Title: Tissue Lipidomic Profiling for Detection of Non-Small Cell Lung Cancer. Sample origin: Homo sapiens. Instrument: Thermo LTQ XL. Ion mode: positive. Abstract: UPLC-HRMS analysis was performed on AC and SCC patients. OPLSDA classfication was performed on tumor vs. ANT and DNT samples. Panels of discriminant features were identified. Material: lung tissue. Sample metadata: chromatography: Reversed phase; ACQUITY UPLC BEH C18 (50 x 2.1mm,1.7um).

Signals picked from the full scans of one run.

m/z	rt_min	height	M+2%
832.6321	1.90	2.7e6	-
729.3948	1.90	1.3e6	-
402.3463	1.90	1.3e6	-
865.5056	1.90	1.0e6	-
621.7699	1.92	5.3e6	-
788.6066	1.92	3.5e6	-
490.3887	1.92	2.1e6	-
876.5244	1.92	1.8e6	-
875.5260	1.92	1.2e6	-
901.6248	1.95	8.7e6	-
607.0945	1.95	6.8e6	-
923.6381	1.95	6.0e6	-
674.4563	1.95	5.2e6	-
358.2771	1.95	4.3e6	-
636.4453	1.95	4.2e6	-
546.4362	1.95	2.1e6	-
890.5733	1.95	1.8e6	-
500.3924	1.95	1.6e6	-
904.5528	1.95	1.4e6	-
582.4936	1.95	1.2e6	-
366.2313	1.95	1.0e6	-
119.0898	1.95	9.9e5	-
149.1324	1.95	9.2e5	-
879.6117	1.98	8.8e6	-
296.2945	1.98	6.5e6	-
602.4626	1.98	5.9e6	-
744.5825	1.98	3.4e6	-
562.4227	1.98	2.1e6	-
563.4275	1.98	1.9e6	-
142.0263	1.98	1.3e6	-
721.4846	1.98	1.2e6	-
857.6015	2.02	9.9e6	-
577.7438	2.02	7.8e6	-
592.4190	2.02	7.2e6	-
700.5560	2.02	3.4e6	-
578.7470	2.02	1.5e6	-
717.4885	2.02	1.3e6	-
607.3815	2.02	8.2e5	-
328.3207	2.04	1.0e7	-
563.0685	2.04	7.8e6	-
548.3937	2.04	6.8e6	-
463.3778	2.04	1.7e6	-
812.5065	2.04	1.7e6	-
426.4665	2.07	6.6e6	-
533.7177	2.07	5.8e6	-
447.2868	2.07	3.8e6	-
656.5302	2.07	3.6e6	-
628.1941	2.07	2.5e6	-
495.4044	2.07	2.3e6	-
891.5211	2.07	2.0e6	-
592.3965	2.07	1.2e6	-
785.4941	2.07	1.1e6	-
853.5390	2.07	1.1e6	-
503.3707	2.07	1.1e6	-
519.0423	2.09	3.2e6	-
566.3869	2.09	2.0e6	-
820.5326	2.09	1.8e6	-
457.2767	2.09	1.7e6	-
631.4927	2.09	1.3e6	-
790.4841	2.09	1.1e6	-
816.5012	2.09	1.0e6	-
473.2509	2.09	7.8e5	-
612.5023	2.11	3.2e6	-
386.3628	2.13	2.4e6	-
718.5003	2.13	2.2e6	-
386.2720	2.13	1.9e6	-
837.5974	2.13	1.3e6	-
102.0553	2.13	9.5e5	-
282.1526	2.13	9.0e5	-
728.4852	2.15	7.0e6	-
548.3761	2.15	6.0e6	-
933.5320	2.15	5.1e6	26
594.4126	2.15	2.0e6	-
633.4319	2.15	2.0e6	-
646.4436	2.15	2.0e6	-
950.5595	2.15	1.9e6	-
764.5423	2.15	1.6e6	-
871.5507	2.15	1.4e6	-
620.4283	2.15	1.3e6	-
915.5209	2.15	1.2e6	-
314.3052	2.15	1.2e6	-
651.4421	2.15	1.1e6	-
777.4893	2.15	1.1e6	-
455.3342	2.15	9.9e5	-
705.4889	2.15	8.6e5	-
483.3641	2.15	8.2e5	-
838.5582	2.17	1.0e7	-
485.5037	2.17	6.4e6	-
834.5839	2.17	5.6e6	-
344.3519	2.17	4.0e6	-
476.4093	2.17	3.9e6	-
793.5680	2.17	3.3e6	-
858.5132	2.17	2.9e6	-
873.5667	2.17	2.1e6	-
811.5306	2.17	2.0e6	-
866.5873	2.17	1.8e6	-
720.5156	2.17	1.8e6	-
844.6012	2.17	1.2e6	-
768.5160	2.17	1.2e6	-
761.5152	2.17	1.1e6	-
692.4853	2.17	9.0e5	-
718.5558	2.17	8.5e5	-
252.2683	2.17	8.2e5	-
703.5072	2.19	1.1e7	-
746.5317	2.19	6.3e6	-
500.4306	2.19	5.9e6	-
874.5789	2.19	5.8e6	24
306.2765	2.19	3.9e6	-
526.4464	2.19	3.9e6	-
740.4856	2.19	3.6e6	-
568.4777	2.19	3.2e6	-
303.3084	2.19	3.1e6	-
716.4853	2.19	3.0e6	-
730.4997	2.19	2.2e6	-
864.5733	2.19	2.1e6	-
780.5529	2.19	1.7e6	-
630.4127	2.19	1.5e6	-
589.4074	2.19	1.5e6	-
742.4999	2.19	1.3e6	-
236.1491	2.19	1.2e6	-
882.5838	2.19	1.2e6	-
144.0807	2.19	1.1e6	-
259.2491	2.19	1.0e6	-
343.2954	2.19	9.4e5	-
130.0499	2.19	9.1e5	-
594.3766	2.19	7.9e5	-
144.0655	2.19	7.8e5	-
578.4174	2.21	9.2e6	-
500.4669	2.21	3.1e6	-
240.2320	2.21	2.4e6	-
464.3860	2.21	2.0e6	-
284.2781	2.21	1.7e6	-
589.5663	2.21	1.7e6	-
327.3369	2.21	1.6e6	-
425.3046	2.21	1.4e6	-
705.0118	2.21	1.2e6	-
276.2767	2.21	1.1e6	-
716.4000	2.24	1.1e7	-
744.5167	2.24	6.0e6	-
524.4521	2.24	2.9e6	-
699.3728	2.24	1.7e6	-
660.4228	2.24	1.5e6	-
529.4077	2.24	1.5e6	-
348.2657	2.24	1.1e6	-
310.2757	2.24	1.0e6	-
689.4577	2.24	9.0e5	-
368.3518	2.24	8.6e5	-
681.4941	2.26	9.3e6	-
275.2728	2.26	2.6e6	-
552.4613	2.26	1.7e6	-
534.4516	2.26	1.4e6	-
545.3814	2.26	9.3e5	-
731.5049	2.26	7.9e5	-
770.4960	2.28	5.2e6	-
310.2954	2.28	3.9e6	-
704.5106	2.28	2.8e6	-
721.3553	2.28	2.7e6	-
737.3296	2.28	2.1e6	-
565.3006	2.28	1.7e6	-
719.5044	2.28	1.3e6	-
859.5168	2.28	1.2e6	-
659.4806	2.30	9.1e6	-
512.3944	2.30	6.6e6	-
717.4030	2.30	5.4e6	-
495.3675	2.30	3.0e6	-
480.4257	2.30	2.9e6	-
533.3236	2.30	1.9e6	-
467.3724	2.30	1.5e6	-
313.3198	2.30	1.4e6	-
700.3763	2.30	1.3e6	-
430.3892	2.30	1.2e6	-
162.0760	2.30	9.2e5	-
517.3498	2.32	6.4e6	-
485.3808	2.32	1.6e6	-
495.4234	2.32	1.4e6	-
786.4927	2.32	1.0e6	-
136.0617	2.32	9.0e5	-
277.2161	2.32	9.0e5	-
686.4400	2.32	8.9e5	-
149.1325	2.32	8.9e5	-
776.5065	2.32	7.6e5	-
637.4678	2.34	7.6e6	-
671.6443	2.34	3.4e6	-
861.5312	2.34	1.6e6	-
268.2632	2.34	1.5e6	-
698.5768	2.34	1.2e6	-
421.3675	2.34	1.2e6	-
470.4202	2.34	1.2e6	-
842.5172	2.34	9.8e5	-
118.0865	2.36	1.1e7	-
319.2991	2.36	9.9e6	-
372.2927	2.36	9.5e6	-
391.2839	2.36	7.2e6	-
796.5108	2.36	3.7e6	-
275.2780	2.36	1.8e6	-
706.5006	2.36	1.7e6	-
821.5496	2.36	1.7e6	-
436.3993	2.36	1.4e6	-
543.4024	2.36	8.4e5	-
510.3552	2.38	9.6e6	-
770.5322	2.38	8.8e6	-
615.4555	2.38	7.3e6	-
536.3710	2.38	4.8e6	-
468.4407	2.38	3.6e6	-
494.4200	2.38	3.3e6	-
604.4334	2.38	3.1e6	-
358.3076	2.38	2.8e6	-
149.0232	2.38	2.6e6	-
132.0768	2.38	2.3e6	-
394.3314	2.38	2.2e6	-
794.4955	2.38	1.8e6	-
441.3552	2.38	1.6e6	-
782.5678	2.38	1.5e6	-
666.4568	2.38	1.5e6	-
279.1590	2.38	1.2e6	-
386.3509	2.38	1.0e6	-
754.5375	2.38	9.6e5	-
148.0603	2.38	9.6e5	-
136.0869	2.38	8.7e5	-
138.1025	2.38	8.3e5	-
593.4419	2.41	6.4e6	-
950.6332	2.41	3.2e6	24
312.3260	2.41	2.9e6	-
1168.8498	2.41	2.6e6	35
747.5901	2.41	2.1e6	-
917.5359	2.41	1.6e6	-
803.5043	2.41	1.2e6	-
369.3519	2.41	1.2e6	-
884.5284	2.41	9.9e5	-
850.6164	2.41	9.8e5	-
547.4356	2.41	9.7e5	-
785.4949	2.41	8.8e5	-
1124.8237	2.43	3.9e6	-
577.4824	2.43	3.0e6	-
339.2891	2.43	2.6e6	-
618.4780	2.43	1.7e6	-
899.5266	2.43	1.4e6	-
935.5451	2.43	1.1e6	-
861.6025	2.43	1.0e6	-
688.4988	2.43	9.9e5	-
591.4601	2.43	8.1e5	-
439.3414	2.45	4.0e6	-
456.3680	2.45	3.8e6	-
146.0599	2.45	2.3e6	-
877.5424	2.45	1.8e6	-
412.2699	2.45	1.6e6	-
915.5211	2.45	1.5e6	-
524.3880	2.45	1.3e6	-
748.5102	2.45	1.2e6	-
742.6356	2.45	1.2e6	-
517.3871	2.45	1.1e6	-
693.4539	2.45	9.8e5	-
571.4287	2.47	6.0e6	-
772.5111	2.47	4.8e6	-
593.4764	2.47	1.9e6	-
461.3232	2.47	1.2e6	-
826.5234	2.47	1.1e6	-
226.1800	2.47	8.6e5	-
214.1800	2.47	7.8e5	-
858.5836	2.49	8.3e6	28
596.4152	2.49	7.1e6	-
549.4155	2.49	6.5e6	-
617.4749	2.49	4.3e6	-
1080.7972	2.49	4.1e6	22
595.4929	2.49	4.0e6	-
751.5587	2.49	2.1e6	-
371.3153	2.49	1.6e6	-
578.4855	2.49	1.3e6	-
335.2577	2.49	1.2e6	-
1101.7270	2.49	9.3e5	-
522.4229	2.49	8.6e5	-
830.5164	2.49	8.2e5	-
490.4251	2.51	9.3e6	-
774.5263	2.51	4.6e6	-
536.4070	2.51	3.6e6	-
619.4801	2.51	2.4e6	-
575.4663	2.51	2.0e6	-
617.5976	2.51	1.9e6	-
562.4225	2.51	1.4e6	-
559.4716	2.51	1.3e6	-
610.5040	2.51	1.0e6	-
562.3873	2.51	8.7e5	-
951.5610	2.51	8.1e5	-
482.4565	2.51	7.9e5	-
1057.6995	2.51	7.8e5	-
527.4026	2.53	4.9e6	-
496.4357	2.53	4.8e6	-
1036.7711	2.53	3.8e6	22
612.5202	2.53	2.1e6	-
350.3052	2.53	1.6e6	-
886.5430	2.53	1.6e6	-
746.4959	2.53	1.3e6	-
573.4869	2.53	1.0e6	-
399.3256	2.55	6.7e6	-
810.5259	2.55	4.0e6	-
839.6241	2.55	1.5e6	-
424.3781	2.55	1.1e6	-
499.3757	2.55	9.2e5	-
459.3830	2.55	9.0e5	-
505.3892	2.58	4.6e6	-
992.7448	2.58	3.7e6	21
798.5267	2.58	3.3e6	-
297.2423	2.58	1.4e6	-
509.4392	2.58	1.0e6	-
557.4564	2.58	8.1e5	-
280.2352	2.58	8.0e5	-
501.3547	2.60	3.4e6	-
849.5117	2.60	1.5e6	-
419.3518	2.60	9.0e5	-
517.3290	2.60	8.8e5	-
620.4856	2.62	9.7e5	-
532.3838	2.62	9.7e5	-
582.3763	2.64	6.0e6	-
564.4387	2.64	5.2e6	-
167.0127	2.64	1.4e6	-
925.5186	2.64	1.3e6	-
645.4958	2.64	8.8e5	-
853.5413	2.64	7.8e5	-
538.4230	2.66	9.5e6	8
948.7184	2.66	4.6e6	17
483.3766	2.66	3.0e6	-
324.3259	2.66	2.0e6	-
298.3102	2.66	1.7e6	-
588.4384	2.66	1.5e6	-
608.3920	2.66	1.4e6	-
565.4047	2.66	9.1e5	-
251.2004	2.66	8.6e5	-
566.4177	2.68	1.1e6	-
878.5470	2.68	1.1e6	-
478.3884	2.68	8.6e5	-
745.5845	2.68	8.0e5	-
592.4336	2.68	7.9e5	-
904.6922	2.70	4.9e6	19
820.5339	2.70	3.7e6	-
875.5268	2.70	2.7e6	-
520.3758	2.70	2.0e6	-
461.3627	2.70	1.7e6	-
743.5693	2.70	1.5e6	-
860.6659	2.75	5.9e6	14
698.4749	2.75	1.9e6	-
632.4554	2.75	1.4e6	-
893.5376	2.75	1.4e6	-
403.3579	2.75	1.4e6	-
550.4827	2.75	9.5e5	-
648.4593	2.77	2.2e6	-
506.3662	2.77	1.9e6	-
804.5737	2.77	1.1e6	-
488.3555	2.79	1.1e6	-
816.6385	2.81	6.0e6	13
523.4355	2.81	1.1e6	-
1006.6609	2.81	1.0e6	-
538.1447	2.81	9.9e5	-
434.3622	2.81	9.1e5	-
953.5724	2.83	2.9e6	-
485.3600	2.83	1.4e6	-
757.5561	2.83	1.3e6	-
463.3778	2.85	6.9e6	-
761.4944	2.85	1.9e6	-
814.5232	2.85	1.8e6	-
599.5028	2.85	1.6e6	-
546.3914	2.85	1.6e6	-
609.3991	2.85	1.3e6	-
633.4501	2.85	1.1e6	-
913.5822	2.85	9.6e5	-
772.6135	2.87	5.9e6	15
340.3574	2.87	3.3e6	-
364.3206	2.87	1.3e6	-
489.3127	2.87	1.2e6	-
707.5326	2.87	1.1e6	-
655.4160	2.89	2.3e6	-
933.5329	2.89	1.5e6	-
570.4728	2.89	9.7e5	-
542.4314	2.92	2.3e6	-
950.5596	2.92	9.4e5	-
728.5879	2.94	5.7e6	14
674.4754	2.94	5.0e6	-
818.5181	2.94	4.1e6	-
787.5090	2.94	3.0e6	-
560.5512	2.96	1.7e6	-
915.5971	2.96	1.0e6	-
932.6238	2.98	4.2e6	-
102.1281	2.98	1.3e6	-
937.5781	2.98	1.1e6	-
979.5871	3.00	1.2e6	-
684.5617	3.02	6.1e6	9
453.3247	3.02	1.4e6	-
586.4679	3.04	6.8e6	11
642.4362	3.04	3.6e6	-
703.2137	3.04	2.6e6	30
939.5951	3.06	4.7e6	-
955.5688	3.06	4.6e6	-
702.2129	3.06	3.1e6	-
800.5415	3.06	2.3e6	-
802.5572	3.06	2.2e6	-
467.4092	3.06	2.1e6	-
442.4004	3.06	1.4e6	-
299.2579	3.06	1.4e6	-
519.4024	3.06	1.3e6	-
317.2684	3.06	1.3e6	-
635.4653	3.06	1.3e6	-
